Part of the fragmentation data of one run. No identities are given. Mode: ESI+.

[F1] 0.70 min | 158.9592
above 60% of base peak:
55.934
5-25%:
72.933, 89.057, 117.938
below 5%:
57.930

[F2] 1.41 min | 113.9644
above 60% of base peak:
72.936
25-60%:
86.058
5-25%:
57.071

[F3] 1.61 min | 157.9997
above 60% of base peak:
84.936, 116.974
5-25%:
61.201, 117.401

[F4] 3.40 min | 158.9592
above 60% of base peak:
72.939
25-60%:
55.945, 89.937
5-25%:
116.987

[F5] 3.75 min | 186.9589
above 60% of base peak:
95.080, 117.930
25-60%:
98.097
5-25%:
95.117

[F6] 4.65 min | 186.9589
above 60% of base peak:
71.047
5-25%:
55.935, 95.084, 100.958, 141.099

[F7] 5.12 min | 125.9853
above 60% of base peak:
84.958
5-25%:
71.926, 80.052

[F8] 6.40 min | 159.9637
above 60% of base peak:
56.943, 97.968
5-25%:
57.220, 81.073

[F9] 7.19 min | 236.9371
above 60% of base peak:
94.068
25-60%:
115.965
5-25%:
57.941, 115.089

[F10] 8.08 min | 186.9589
above 60% of base peak:
184.851
5-25%:
101.932

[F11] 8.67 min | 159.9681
above 60% of base peak:
97.968
5-25%:
95.087, 100.931, 141.963
below 5%:
113.965

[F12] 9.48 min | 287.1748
above 60% of base peak:
105.066
5-25%:
122.095, 148.068

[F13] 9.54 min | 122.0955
above 60% of base peak:
105.070
25-60%:
122.093
5-25%:
78.492, 105.337, 106.804

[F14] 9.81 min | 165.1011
above 60% of base peak:
105.061
5-25%:
56.961, 73.908
below 5%:
122.094

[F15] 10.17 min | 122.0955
above 60% of base peak:
105.067
25-60%:
81.069
5-25%:
53.942

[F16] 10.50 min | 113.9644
above 60% of base peak:
72.937
25-60%:
79.052
5-25%:
73.608

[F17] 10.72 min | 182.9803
above 60% of base peak:
97.968
25-60%:
137.962, 147.080
5-25%:
56.947, 93.972, 112.003
below 5%:
141.951, 165.082

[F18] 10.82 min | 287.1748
above 60% of base peak:
105.070
5-25%:
51.087, 105.602, 122.094, 148.083

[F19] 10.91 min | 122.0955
above 60% of base peak:
105.067
5-25%:
77.498, 122.096

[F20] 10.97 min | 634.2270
above 60% of base peak:
153.059
25-60%:
126.048, 177.059
5-25%:
179.851, 234.104

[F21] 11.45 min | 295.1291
above 60% of base peak:
84.042
25-60%:
148.057
5-25%:
129.876, 130.045, 148.139
below 5%:
130.075, 130.834, 249.921

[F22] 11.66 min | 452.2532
above 60% of base peak:
105.070
25-60%:
148.077
5-25%:
114.051
below 5%:
103.052, 343.012

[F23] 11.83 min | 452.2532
above 60% of base peak:
105.068, 148.073
5-25%:
264.107
below 5%:
306.017

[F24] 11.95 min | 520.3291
above 60% of base peak:
89.061, 133.093
5-25%:
133.932

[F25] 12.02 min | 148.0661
above 60% of base peak:
84.046
5-25%:
100.952, 112.899, 121.029, 130.043

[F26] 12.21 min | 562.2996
above 60% of base peak:
105.068
25-60%:
148.073
5-25%:
83.060, 232.137

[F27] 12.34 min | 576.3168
above 60% of base peak:
105.070, 246.159
25-60%:
119.046, 122.093, 148.076, 358.259
5-25%:
103.053, 205.143, 417.134

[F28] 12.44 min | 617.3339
above 60% of base peak:
105.068, 148.076
25-60%:
130.067
5-25%:
51.021, 103.054, 122.098
below 5%:
79.054, 119.043

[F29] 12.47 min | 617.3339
above 60% of base peak:
105.070, 148.075
5-25%:
77.040, 103.054, 122.095, 130.065

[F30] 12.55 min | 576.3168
above 60% of base peak:
105.072, 246.165
25-60%:
148.073
5-25%:
74.055, 125.068, 130.066, 205.137, 341.203, 479.846
below 5%:
247.025

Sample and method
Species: Streptomyces sp.
Acquired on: 6530A Q-TOF LC/MS
Study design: Extracts of environmental Streptomyces and Nocardia actinobacterial isolates from Mexico were profiled by LC-MS/MS for natural products discovery. The design is a survey of isolates without treatment groups.
This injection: strain: KL118A; latitude and longitude as deposited: 18.06 N, 89.48 W
Dataset: Mexican Actinobacterial Isolates
Accession: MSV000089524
